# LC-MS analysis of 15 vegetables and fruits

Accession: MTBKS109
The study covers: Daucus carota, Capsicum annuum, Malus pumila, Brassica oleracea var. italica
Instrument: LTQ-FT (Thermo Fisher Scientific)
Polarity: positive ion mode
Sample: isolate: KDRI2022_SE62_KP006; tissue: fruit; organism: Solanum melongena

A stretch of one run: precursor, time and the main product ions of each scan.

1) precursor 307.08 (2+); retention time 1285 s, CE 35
> 299.24 100,
> 129.92 82,
> 276.15 52,
> 485.15 41,
> 356.08 40,
> 270.25 39,
> 355.10 38,
> 357.05 34,
> 486.09 23,
> 130.96 21,
> 242.88 18,
> 484.14 13,
> 539.14 11,
> 243.68 11,
> 179.12 7,
> 540.25 6,
> 411.12 5,
> 410.22 5

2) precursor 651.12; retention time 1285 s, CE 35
> 522.15 100,
> 633.20 28,
> 393.02 22,
> 378.02 6,
> 504.05 5,
> 465.23 3,
> 615.11 2,
> 294.13 2

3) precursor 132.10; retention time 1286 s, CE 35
> 85.81 100

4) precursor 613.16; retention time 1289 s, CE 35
> 486.15 100,
> 357.17 63,
> 597.19 23,
> 485.29 19,
> 356.27 15,
> 355.10 13,
> 484.12 7,
> 468.22 5,
> 596.54 5,
> 540.22 4,
> 411.17 3

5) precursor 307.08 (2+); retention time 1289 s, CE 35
> 299.22 100,
> 129.84 89,
> 276.15 58,
> 356.06 52,
> 485.10 46,
> 355.07 38,
> 269.98 34,
> 357.03 33,
> 242.92 31,
> 486.12 26,
> 130.89 21,
> 270.67 13,
> 484.10 12,
> 539.23 11,
> 540.15 11,
> 178.99 10,
> 243.65 8,
> 410.11 6

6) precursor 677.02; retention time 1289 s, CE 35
> 601.95 100,
> 547.91 70,
> 659.24 67,
> 640.87 52,
> 614.33 48,
> 562.70 36,
> 527.18 31,
> 443.18 18,
> 346.39 18,
> 666.07 17,
> 655.53 17,
> 326.27 13,
> 612.43 10

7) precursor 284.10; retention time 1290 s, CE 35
> 151.92 100

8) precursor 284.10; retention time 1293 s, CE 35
> 151.86 100

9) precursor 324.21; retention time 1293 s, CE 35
> 268.14 100,
> 212.04 3

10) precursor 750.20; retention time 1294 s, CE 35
> 652.16 100,
> 731.71 40,
> 704.05 31,
> 714.73 29,
> 606.29 28,
> 660.13 27,
> 603.01 18,
> 618.14 13,
> 736.08 11,
> 666.09 11

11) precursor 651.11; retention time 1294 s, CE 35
> 522.20 100,
> 633.13 29,
> 392.99 17,
> 377.97 8,
> 504.11 4,
> 465.04 3

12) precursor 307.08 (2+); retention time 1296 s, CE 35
> 355.11 100,
> 298.52 90,
> 129.86 86,
> 484.11 63,
> 275.53 43,
> 242.62 34,
> 269.65 31,
> 538.22 17,
> 409.16 13,
> 299.19 10,
> 356.13 9,
> 381.03 6,
> 276.13 6,
> 485.22 6,
> 260.92 3,
> 466.10 3,
> 132.01 2,
> 179.01 2

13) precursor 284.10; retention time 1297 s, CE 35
> 151.94 100

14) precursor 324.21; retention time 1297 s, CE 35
> 268.13 100,
> 211.97 3

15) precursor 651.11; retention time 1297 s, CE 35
> 522.09 100,
> 633.19 24,
> 393.08 15,
> 378.17 6,
> 465.25 3,
> 504.07 3,
> 344.00 2,
> 558.20 2

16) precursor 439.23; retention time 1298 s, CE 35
> 308.06 100,
> 290.05 42,
> 421.17 10,
> 145.92 5,
> 306.82 4,
> 271.78 4,
> 421.91 4,
> 311.01 4,
> 310.26 3,
> 394.19 3,
> 402.97 3,
> 365.17 3

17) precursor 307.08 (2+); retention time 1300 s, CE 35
> 298.57 100,
> 129.87 88,
> 355.07 87,
> 484.11 60,
> 275.61 50,
> 269.62 37,
> 242.62 34,
> 538.15 15,
> 409.13 11,
> 485.16 8,
> 356.10 7,
> 380.92 6,
> 130.94 3,
> 466.19 3,
> 132.01 2,
> 539.11 2,
> 231.00 2,
> 260.45 2

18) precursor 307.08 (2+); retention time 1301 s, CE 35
> 129.86 100,
> 298.65 93,
> 355.10 90,
> 484.13 62,
> 275.65 46,
> 269.69 39,
> 242.61 27,
> 538.14 13,
> 356.17 12,
> 485.09 11,
> 409.21 10,
> 381.06 7,
> 130.94 6,
> 132.03 4,
> 357.07 4,
> 539.19 4,
> 299.61 3,
> 289.08 3

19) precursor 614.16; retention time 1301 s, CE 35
> 485.11 100,
> 355.07 55,
> 356.14 53,
> 484.07 32,
> 596.24 28,
> 539.19 4,
> 467.28 3,
> 595.59 2,
> 409.84 2

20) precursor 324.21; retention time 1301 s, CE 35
> 268.13 100,
> 212.01 4

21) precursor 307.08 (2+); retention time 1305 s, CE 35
> 298.53 100,
> 355.09 99,
> 129.93 92,
> 484.10 57,
> 275.57 55,
> 269.58 32,
> 242.52 28,
> 538.11 17,
> 409.18 11,
> 299.22 11,
> 485.18 8,
> 243.15 6,
> 356.11 6,
> 381.05 5,
> 178.98 3,
> 466.08 3,
> 132.04 3,
> 261.20 2

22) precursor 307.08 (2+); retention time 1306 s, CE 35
> 129.88 100,
> 355.09 88,
> 298.53 68,
> 484.10 60,
> 275.62 46,
> 242.66 39,
> 269.66 34,
> 299.31 18,
> 356.03 14,
> 538.13 12,
> 485.06 11,
> 409.06 10,
> 357.11 7,
> 380.98 6,
> 276.63 5,
> 130.84 5,
> 179.01 4,
> 260.82 4

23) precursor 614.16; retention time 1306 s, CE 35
> 485.12 100,
> 356.05 44,
> 355.09 39,
> 484.11 35,
> 596.22 27,
> 467.17 5,
> 409.54 4,
> 539.12 3,
> 410.29 3

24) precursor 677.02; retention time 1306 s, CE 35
> 432.94 100,
> 659.31 80,
> 496.30 49,
> 442.97 47,
> 578.37 45,
> 568.91 43,
> 440.51 42,
> 546.03 42,
> 509.94 25,
> 614.64 22

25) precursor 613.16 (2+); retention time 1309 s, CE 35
> 484.13 100,
> 355.06 82,
> 595.26 22,
> 466.18 5,
> 409.21 3,
> 538.12 2

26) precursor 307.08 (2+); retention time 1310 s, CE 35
> 355.12 100,
> 129.89 100,
> 298.63 93,
> 484.09 64,
> 275.62 58,
> 269.64 40,
> 242.64 35,
> 538.14 14,
> 356.04 14,
> 485.16 13,
> 409.09 11,
> 299.65 7,
> 289.11 6,
> 131.92 5,
> 357.14 5,
> 131.01 5,
> 380.92 5,
> 276.59 4

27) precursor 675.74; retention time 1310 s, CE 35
> 643.74 100,
> 280.99 63,
> 546.26 59,
> 616.06 43,
> 541.09 43,
> 547.12 36,
> 418.11 30,
> 656.86 30,
> 530.19 29,
> 585.85 28,
> 429.02 24,
> 401.69 21,
> 599.96 18,
> 509.17 17,
> 256.23 16,
> 559.84 15

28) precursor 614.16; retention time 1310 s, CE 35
> 485.20 100,
> 356.07 62,
> 484.10 44,
> 355.08 40,
> 596.16 30,
> 467.23 6,
> 410.12 4,
> 466.11 3,
> 539.08 3

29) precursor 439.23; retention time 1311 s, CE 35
> 308.01 100,
> 289.98 40,
> 421.14 19,
> 422.07 15,
> 145.91 7,
> 311.11 7,
> 272.07 5,
> 409.56 5,
> 419.30 4,
> 310.06 4,
> 353.02 4,
> 393.15 4,
> 277.23 4,
> 420.24 3,
> 394.22 3,
> 292.19 3,
> 319.10 2

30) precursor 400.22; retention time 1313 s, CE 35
> 131.99 100,
> 268.84 6,
> 390.80 4,
> 270.85 4,
> 380.04 3,
> 338.35 3,
> 370.53 3,
> 381.64 2,
> 219.16 2,
> 251.17 2,
> 382.38 2

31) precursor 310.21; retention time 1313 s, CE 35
> 293.20 100,
> 239.13 43,
> 222.12 25,
> 292.14 5,
> 303.75 3

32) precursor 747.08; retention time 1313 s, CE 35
> 624.31 100,
> 673.61 86,
> 566.04 74,
> 513.25 61,
> 639.00 56,
> 685.11 52,
> 680.32 45,
> 583.90 29,
> 554.75 26,
> 728.44 17

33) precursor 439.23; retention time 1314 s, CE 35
> 307.91 100,
> 289.97 34,
> 421.29 7,
> 422.21 6,
> 376.15 5,
> 272.04 5,
> 407.25 5,
> 145.94 5,
> 311.10 4,
> 420.13 4,
> 393.27 4,
> 309.96 4,
> 349.09 3,
> 417.50 3,
> 254.10 2,
> 171.01 2

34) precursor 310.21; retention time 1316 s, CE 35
> 293.17 100,
> 239.09 48,
> 222.07 25,
> 292.05 3

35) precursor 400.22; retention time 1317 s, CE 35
> 132.01 100,
> 268.87 7,
> 364.08 7,
> 381.94 6,
> 251.12 4,
> 390.79 3,
> 327.84 3,
> 353.66 3,
> 380.18 2,
> 187.07 2

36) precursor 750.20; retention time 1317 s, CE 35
> 731.81 100,
> 619.02 77,
> 706.06 65,
> 587.49 64,
> 663.49 64,
> 590.21 52,
> 520.32 49,
> 438.07 42,
> 706.82 41,
> 652.07 41

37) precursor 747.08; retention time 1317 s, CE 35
> 688.28 100,
> 599.49 54,
> 531.08 51,
> 405.27 43,
> 572.03 28,
> 722.37 24,
> 621.02 18

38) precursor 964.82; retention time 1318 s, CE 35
> 636.45 100,
> 772.09 97

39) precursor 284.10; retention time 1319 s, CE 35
> 151.93 100

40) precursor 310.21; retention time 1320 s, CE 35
> 293.18 100,
> 239.08 46,
> 222.06 22

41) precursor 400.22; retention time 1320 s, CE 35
> 131.93 100,
> 269.00 9,
> 357.07 8,
> 310.26 5,
> 333.49 5,
> 387.73 5,
> 382.23 4,
> 251.23 3,
> 342.19 3,
> 394.18 3,
> 270.88 3,
> 354.34 3,
> 372.21 2,
> 181.98 2,
> 386.03 2

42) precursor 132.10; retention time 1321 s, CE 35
> 85.86 100

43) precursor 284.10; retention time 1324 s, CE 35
> 151.90 100

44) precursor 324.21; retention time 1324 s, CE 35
> 268.12 100,
> 212.06 3

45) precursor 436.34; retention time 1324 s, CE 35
> 390.94 100,
> 279.10 4,
> 391.92 4,
> 418.33 3,
> 304.95 3,
> 149.00 2

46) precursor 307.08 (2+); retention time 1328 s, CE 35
> 129.96 100,
> 355.14 97,
> 298.53 74,
> 484.12 73,
> 275.59 50,
> 269.61 39,
> 242.55 34,
> 409.18 17,
> 538.17 15,
> 356.15 11,
> 299.16 9,
> 485.10 8,
> 288.74 7,
> 260.70 6,
> 381.14 6,
> 174.95 5,
> 243.30 5,
> 131.94 4

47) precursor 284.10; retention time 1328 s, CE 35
> 151.92 100

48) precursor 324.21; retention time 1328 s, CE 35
> 268.13 100,
> 212.03 4

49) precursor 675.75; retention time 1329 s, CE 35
> 630.65 100,
> 375.07 47,
> 593.97 25,
> 559.90 24,
> 585.13 19,
> 546.08 13,
> 500.70 11,
> 490.79 11,
> 322.30 10,
> 542.31 8

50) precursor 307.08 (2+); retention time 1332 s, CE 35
> 355.07 100,
> 298.60 90,
> 129.89 84,
> 484.12 65,
> 275.64 44,
> 269.63 31,
> 242.67 27,
> 538.06 19,
> 409.18 10,
> 356.17 9,
> 485.18 6,
> 289.21 5,
> 174.85 5,
> 260.73 4,
> 130.90 4,
> 381.04 4,
> 234.88 2,
> 539.09 2

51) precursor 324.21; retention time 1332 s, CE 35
> 268.09 100,
> 212.08 3

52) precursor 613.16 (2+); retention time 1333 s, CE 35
> 484.09 100,
> 355.15 75,
> 595.27 24,
> 466.10 7,
> 409.23 6,
> 538.39 3

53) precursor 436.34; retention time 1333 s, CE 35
> 390.93 100,
> 304.87 3

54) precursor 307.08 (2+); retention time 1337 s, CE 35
> 355.04 100,
> 129.87 92,
> 298.47 85,
> 484.13 59,
> 275.58 49,
> 269.51 32,
> 242.67 29,
> 538.15 15,
> 409.09 12,
> 299.18 10,
> 174.94 10,
> 289.01 8,
> 381.02 7,
> 356.11 6,
> 260.62 6,
> 270.16 6,
> 485.17 6,
> 176.07 3

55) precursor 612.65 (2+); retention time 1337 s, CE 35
> 484.21 100,
> 355.15 69,
> 595.19 19,
> 466.12 5,
> 538.24 3,
> 409.20 2

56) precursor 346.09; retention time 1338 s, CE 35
> 328.12 100,
> 271.20 66,
> 129.09 27,
> 183.98 26,
> 327.24 17,
> 339.60 10,
> 245.33 8,
> 111.94 8,
> 299.94 8,
> 270.09 7,
> 326.28 7,
> 290.18 6,
> 267.77 6,
> 256.03 6,
> 301.95 6,
> 337.15 5,
> 203.00 5,
> 274.31 5

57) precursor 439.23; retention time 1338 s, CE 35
> 307.94 100,
> 290.02 36,
> 422.07 22,
> 421.22 16,
> 271.97 13,
> 393.11 11,
> 348.95 5,
> 305.18 4,
> 350.90 4,
> 393.90 4,
> 201.18 4,
> 278.25 3,
> 145.99 3,
> 323.33 3,
> 366.07 3,
> 376.35 2,
> 310.23 2,
> 353.28 2

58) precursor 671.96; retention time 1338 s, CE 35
> 574.11 100,
> 417.87 74,
> 590.93 61,
> 573.29 35,
> 654.38 32,
> 559.26 31,
> 284.10 26,
> 606.71 19,
> 490.96 16,
> 407.35 16,
> 594.05 15,
> 563.81 15

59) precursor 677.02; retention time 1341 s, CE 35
> 496.85 100,
> 589.47 89,
> 605.44 80,
> 630.44 70,
> 291.25 38,
> 496.08 28,
> 514.87 28

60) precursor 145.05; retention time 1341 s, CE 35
> 126.85 100,
> 98.95 29,
> 84.90 2
